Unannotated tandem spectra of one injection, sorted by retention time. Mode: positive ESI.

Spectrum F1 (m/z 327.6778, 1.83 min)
114.0222 3
132.0553 3
141.0244 5
141.0596 4
142.0171 36
143.0194 3
157.0157 4
160.0297 16
160.0815 6
169.0173 4
170.1164 4
178.0323 4
188.1296 40
189.1301 8
206.1400 6
214.0745 13
216.1051 5
225.1124 100
226.1156 5
232.0878 4
244.0860 29
262.0963 20

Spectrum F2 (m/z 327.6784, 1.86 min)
102.0573 3
132.0520 4
138.0251 4
139.0019 4
141.0579 3
142.0186 42
157.0200 4
160.0282 13
160.0831 3
169.0172 4
170.1181 9
178.0412 6
183.0872 5
188.1284 37
189.1287 4
197.0708 3
201.0725 3
206.1391 7
213.0798 4
214.0748 15
216.1105 4
225.1129 100
226.0747 5
227.1061 3
232.0861 7
244.0868 34
245.0887 3
262.0958 15

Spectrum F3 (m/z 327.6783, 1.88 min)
102.0553 4
113.9865 4
123.0504 4
129.0241 3
131.0539 5
132.0555 4
139.0060 4
141.0220 3
141.0580 5
142.0179 34
143.0211 4
147.0336 5
157.0142 4
160.0280 21
169.0170 3
170.1186 17
186.0768 4
188.1286 43
189.1322 4
201.0795 3
206.1386 12
214.0743 17
225.1128 100
226.1148 5
232.0866 4
244.0864 24
262.0970 16
263.1006 4

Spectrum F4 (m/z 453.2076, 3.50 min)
451.2165 5
453.2088 100

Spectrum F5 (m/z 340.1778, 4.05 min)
338.1685 83
340.1745 100

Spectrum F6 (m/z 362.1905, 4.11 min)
144.0775 19
218.0962 21
227.0588 24
233.0653 22
245.0734 20
360.1877 20
362.1877 100

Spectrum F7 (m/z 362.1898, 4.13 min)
227.0615 14
319.0988 14
338.1747 13
359.6784 18
362.1893 100

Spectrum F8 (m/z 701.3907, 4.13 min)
701.3902 100

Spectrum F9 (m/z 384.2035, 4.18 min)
233.0666 7
359.6929 7
384.2034 100

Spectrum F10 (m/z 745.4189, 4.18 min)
133.0847 3
745.4169 100

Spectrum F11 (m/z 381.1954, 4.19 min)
133.0864 16
145.0185 15
161.0673 12
177.1125 20
218.0988 13
227.1082 13
233.0686 24
240.1143 12
249.1067 11
251.0817 14
277.0975 17
284.1358 14
321.1143 12
337.1754 14
359.1746 14
381.1944 100

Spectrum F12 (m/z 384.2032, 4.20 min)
111.0397 11
384.2032 100

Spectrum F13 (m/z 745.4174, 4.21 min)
745.2769 5
745.4187 100

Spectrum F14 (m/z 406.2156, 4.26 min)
133.0856 8
166.0878 16
403.7061 15
404.2032 14
406.2158 100

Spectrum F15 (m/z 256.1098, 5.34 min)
93.0574 5
100.1133 4
101.0955 3
118.0532 5
125.1083 20
126.0107 6
126.1098 4
128.0122 8
128.0265 13
130.0238 17
141.0011 3
142.1348 18
143.1385 3
153.0223 81
154.0247 13
155.0196 100
156.0219 11
159.1615 5
167.1299 7
170.0485 45
171.0515 7
172.0459 60
173.0484 5
178.0176 6
180.0135 6
184.1560 11
195.0435 6
197.0407 6

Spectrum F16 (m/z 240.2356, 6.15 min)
95.0878 6
183.1763 29
184.1825 5
201.0524 5
240.2331 100

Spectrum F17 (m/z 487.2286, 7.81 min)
133.0865 6
142.9393 20
239.1443 9
352.3212 5
365.1421 10
367.2800 7
401.1671 5
407.2710 8
419.1758 12
487.2293 100

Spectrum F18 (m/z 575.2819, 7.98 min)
133.0863 6
455.3304 10
495.3278 7
575.2796 100

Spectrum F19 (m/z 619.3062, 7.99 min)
499.3603 7
539.3467 4
619.3056 100

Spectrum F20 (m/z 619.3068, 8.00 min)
499.3596 7
500.3641 4
619.3074 100

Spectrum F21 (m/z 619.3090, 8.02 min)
142.9391 1
239.0888 1
265.1010 1
499.3614 7
500.3639 2
539.3496 1
619.3087 100

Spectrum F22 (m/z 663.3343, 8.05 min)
363.2466 1
543.3826 4
544.3833 2
561.3906 1
563.4097 2
575.2898 1
663.3350 100

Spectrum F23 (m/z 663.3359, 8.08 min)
142.9444 1
177.1159 1
239.0881 1
543.3876 4
544.3947 1
561.3986 1
564.3997 1
661.3984 1
661.4689 1
663.3365 100

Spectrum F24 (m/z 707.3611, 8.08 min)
587.4119 2
605.4219 2
606.4227 2
607.4249 2
705.4191 3
707.3602 100

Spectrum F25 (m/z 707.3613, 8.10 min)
587.4091 2
588.4170 1
605.4222 3
606.4236 2
607.4272 5
608.4330 1
707.3609 100

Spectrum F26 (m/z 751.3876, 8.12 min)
631.4433 3
649.4377 3
650.4482 8
651.4574 7
652.4606 3
751.3877 100

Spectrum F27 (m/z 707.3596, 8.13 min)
133.0862 3
587.4120 4
607.4200 4
707.3604 100

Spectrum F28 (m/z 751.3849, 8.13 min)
649.4369 4
650.4472 3
651.4604 7
751.3866 100

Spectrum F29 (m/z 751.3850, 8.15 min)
650.4331 5
651.4506 7
751.3859 100

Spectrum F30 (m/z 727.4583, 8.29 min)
727.4578 100

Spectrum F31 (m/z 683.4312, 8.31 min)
683.4292 100

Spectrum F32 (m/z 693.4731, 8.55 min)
693.4716 100

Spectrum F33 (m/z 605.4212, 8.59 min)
605.4208 100

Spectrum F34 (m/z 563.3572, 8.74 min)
133.0868 4
166.0890 9
177.1111 6
221.1365 6
289.1591 5
333.1893 4
377.2080 7
427.2043 4
560.3483 5
560.8511 5
561.3942 17
563.3558 100

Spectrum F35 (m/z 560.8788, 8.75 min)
131.0714 32
133.0855 57
144.0777 100
166.0897 38
177.1123 97
188.1009 51
289.1681 30
333.1874 53
377.2182 40

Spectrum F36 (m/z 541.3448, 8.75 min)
133.0863 5
144.0760 5
166.0900 3
177.1134 5
221.1345 3
289.1625 2
333.1915 3
340.3166 2
419.2248 3
421.2305 2
538.8401 2
541.3426 100

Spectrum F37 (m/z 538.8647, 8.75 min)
124.0770 29
133.0850 100
144.0750 77
166.0915 26
177.1116 45
221.1379 46
289.1612 29
340.3181 28
375.2006 43
377.2167 45

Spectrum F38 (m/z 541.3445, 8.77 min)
133.0855 6
144.0766 3
166.0881 4
177.1125 7
188.1006 4
283.2591 4
289.1564 4
333.1874 4
340.3199 10
377.2092 8
525.2862 7
538.3287 5
541.3431 100

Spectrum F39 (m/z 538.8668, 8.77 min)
133.0868 99
144.0734 83
166.0905 55
177.1142 52
221.1401 71
283.2631 65
333.1888 43
340.3176 100
377.2154 56

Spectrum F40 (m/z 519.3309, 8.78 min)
133.0903 4
144.0780 6
162.9916 5
166.0921 5
177.1141 5
188.1049 3
221.1347 3
289.1595 3
333.1855 4
377.2166 3
419.2265 2
421.2313 3
516.3214 3
516.8229 3
517.3719 8
519.3309 100

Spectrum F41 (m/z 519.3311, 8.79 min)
133.0852 5
144.0774 7
166.0909 5
177.1140 8
221.1388 5
333.1942 6
359.2085 3
377.2200 8
419.2231 3
421.2312 3
516.3301 6
516.8286 6
517.3732 18
519.3322 100

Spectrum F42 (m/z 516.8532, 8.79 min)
133.0860 89
134.0923 37
144.0776 57
166.0930 32
177.1111 100
221.1391 49
333.1830 66
375.2057 41
377.2122 64
413.2914 30
421.2468 32

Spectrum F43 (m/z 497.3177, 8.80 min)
133.0870 7
144.0776 5
166.0908 4
177.1125 5
178.1125 2
179.1264 2
265.1590 2
289.1657 3
333.1898 7
375.2024 4
377.2155 5
419.2306 3
481.2563 4
494.3091 2
495.3079 3
497.3178 100

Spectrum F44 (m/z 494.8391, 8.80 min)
133.0863 100
144.0773 39
166.0896 31
177.1127 50
188.1011 17
221.1393 32
333.1871 48
334.1930 21
375.1923 23
377.2123 34
419.2212 19
421.2418 24
435.2144 19
481.2644 27

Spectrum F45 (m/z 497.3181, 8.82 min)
133.0857 5
144.0773 8
177.1133 8
188.1039 3
333.1836 6
375.2004 3
377.2149 5
378.2247 4
385.2562 3
494.3140 5
494.8039 5
497.3169 100

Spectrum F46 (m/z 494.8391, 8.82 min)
124.0807 34
133.0862 70
144.0765 62
166.0877 21
177.1101 100
188.1024 22
221.1376 39
289.1603 42
333.1871 32
334.1956 21
375.1971 30
377.2146 22
419.2236 23
437.2294 20
481.2651 40

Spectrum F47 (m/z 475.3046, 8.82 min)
133.0861 6
144.0764 5
166.0914 8
177.1133 5
282.2823 4
289.1623 4
311.3002 5
333.1869 5
334.1837 3
377.2113 4
399.2742 4
419.2282 5
472.2457 4
472.2911 8
472.7864 4
473.2370 7
473.3418 14
475.3048 100

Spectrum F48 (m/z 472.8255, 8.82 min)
133.0863 16
142.9381 11
144.0771 15
166.0889 5
177.1123 13
178.1171 3
221.1379 4
289.1648 4
333.1883 7
375.1930 5
377.2098 8
419.2283 3
471.2339 100

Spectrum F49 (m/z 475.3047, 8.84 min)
111.0427 3
133.0845 4
144.0795 5
166.0880 3
177.1123 5
189.0422 4
221.1332 4
282.2790 3
289.1601 3
311.2932 7
333.1882 5
377.2124 4
472.2431 3
472.2972 3
473.2367 3
473.3443 10
475.3059 100

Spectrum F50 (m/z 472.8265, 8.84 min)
133.0867 10
142.9399 12
144.0751 4
177.1127 12
233.0734 4
289.1646 5
311.2925 4
315.1805 5
333.1851 13
377.2181 5
391.2775 11
421.2379 5
471.2343 100

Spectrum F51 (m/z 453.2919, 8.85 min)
133.0872 8
289.1572 5
333.1992 5
370.3004 17
371.3062 5
437.2333 7
450.2773 6
450.7899 5
451.2929 5
453.2919 100

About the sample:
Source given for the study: Homo sapiens
Mass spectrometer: maXis
Material: child mattress dust
Health: no asthma
Data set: Mattress Dust
Tags: asthma
